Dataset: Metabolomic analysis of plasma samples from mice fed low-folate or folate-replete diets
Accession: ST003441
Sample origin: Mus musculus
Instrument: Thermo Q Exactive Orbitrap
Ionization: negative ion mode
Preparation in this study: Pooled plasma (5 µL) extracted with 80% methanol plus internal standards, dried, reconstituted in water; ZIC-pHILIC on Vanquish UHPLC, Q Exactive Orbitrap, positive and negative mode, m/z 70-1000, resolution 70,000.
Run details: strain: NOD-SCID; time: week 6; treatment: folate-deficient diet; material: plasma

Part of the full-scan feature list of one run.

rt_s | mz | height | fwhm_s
105 | 313.166 | 9.6e4 | 15
105 | 289.055 | 9.5e4 | 9
105 | 776.563 | 8.6e4 | 15
105 | 233.184 | 8.4e4 | 10
105 | 423.349 | 7.7e4 | 9
105 | 239.202 | 7.6e4 | 9
105 | 329.240 | 7.5e4 | 14
105 | 232.176 | 7.2e4 | 8
105 | 483.274 | 6.4e4 | 16
106 | 873.612 | 2.5e5 | 36
106 | 249.186 | 1.7e5 | 14
106 | 461.329 | 1.5e5 | 15
106 | 308.269 | 1.4e5 | 18
106 | 613.395 | 1.1e5 | 18
106 | 223.135 | 1.1e5 | 23
106 | 507.253 | 1.1e5 | 23
106 | 294.172 | 9.0e4 | 9
106 | 275.202 | 8.3e4 | 9
106 | 439.274 | 7.8e4 | 27
106 | 768.555 | 7.5e4 | 20
106 | 341.180 | 6.0e4 | 9
108 | 239.060 | 2.7e5 | 16
108 | 263.129 | 2.2e5 | 8
108 | 610.376 | 2.2e5 | 17
108 | 221.155 | 2.1e5 | 16
108 | 241.182 | 1.6e5 | 15
108 | 391.287 | 1.5e5 | 12
108 | 577.377 | 1.4e5 | 18
108 | 313.239 | 1.3e5 | 23
108 | 335.224 | 1.2e5 | 27
108 | 311.224 | 1.1e5 | 24
108 | 231.168 | 1.1e5 | 17
108 | 363.255 | 1.1e5 | 10
108 | 435.313 | 9.2e4 | 16
108 | 267.197 | 8.7e4 | 18
108 | 508.260 | 8.5e4 | 10
108 | 195.176 | 6.8e4 | 6
109 | 248.081 | 2.8e5 | 10
109 | 210.163 | 1.9e5 | 14
109 | 213.187 | 1.9e5 | 15
109 | 608.359 | 1.8e5 | 27
109 | 566.328 | 1.7e5 | 20
109 | 297.147 | 1.6e5 | 10
109 | 377.201 | 1.4e5 | 10
109 | 603.315 | 1.1e5 | 20
109 | 587.368 | 9.8e4 | 24
109 | 492.250 | 8.6e4 | 22
109 | 506.326 | 7.5e4 | 12
109 | 196.148 | 6.5e4 | 8
109 | 632.360 | 5.2e4 | 12
110 | 612.392 | 2.5e5 | 29
110 | 483.253 | 2.3e5 | 22
110 | 195.139 | 2.1e5 | 14
110 | 469.366 | 2.1e5 | 14
110 | 339.255 | 2.0e5 | 16
110 | 294.180 | 1.6e5 | 34
110 | 236.106 | 1.3e5 | 23
110 | 526.295 | 1.1e5 | 14
110 | 389.271 | 1.1e5 | 20
110 | 243.197 | 1.1e5 | 10
110 | 300.976 | 1.1e5 | 7
110 | 78.958 | 8.0e4 | 22
110 | 493.315 | 7.7e4 | 8
111 | 542.327 | 2.7e5 | 18
111 | 570.344 | 2.7e5 | 17
111 | 193.091 | 2.0e5 | 7
111 | 411.243 | 2.0e5 | 21
111 | 197.155 | 1.8e5 | 9
111 | 579.392 | 1.8e5 | 17
111 | 239.166 | 1.8e5 | 16
111 | 550.316 | 1.7e5 | 17
111 | 183.103 | 1.6e5 | 15
111 | 598.375 | 1.4e5 | 24
111 | 874.621 | 1.4e5 | 43
111 | 293.213 | 9.8e4 | 20
111 | 568.329 | 8.8e4 | 17
111 | 337.239 | 8.1e4 | 18
111 | 341.271 | 6.0e4 | 7
112 | 619.293 | 2.7e5 | 20
112 | 252.161 | 2.1e5 | 9
112 | 221.086 | 1.8e5 | 5
112 | 269.140 | 1.6e5 | 12
112 | 213.150 | 1.4e5 | 10
112 | 484.259 | 1.2e5 | 23
112 | 485.267 | 9.5e4 | 24
112 | 407.282 | 9.4e4 | 14
112 | 215.166 | 9.4e4 | 21
112 | 930.587 | 9.1e4 | 15
112 | 554.349 | 9.0e4 | 17
112 | 929.577 | 8.1e4 | 12
112 | 227.166 | 7.8e4 | 20
112 | 96.287 | 7.3e4 | 17
112 | 125.001 | 7.1e4 | 6
113 | 125.900 | 2.5e5 | 27
113 | 193.124 | 2.1e5 | 10
113 | 458.240 | 1.9e5 | 18
113 | 407.221 | 1.8e5 | 22
113 | 371.209 | 1.8e5 | 8
113 | 183.140 | 1.6e5 | 10
113 | 504.310 | 8.4e4 | 17
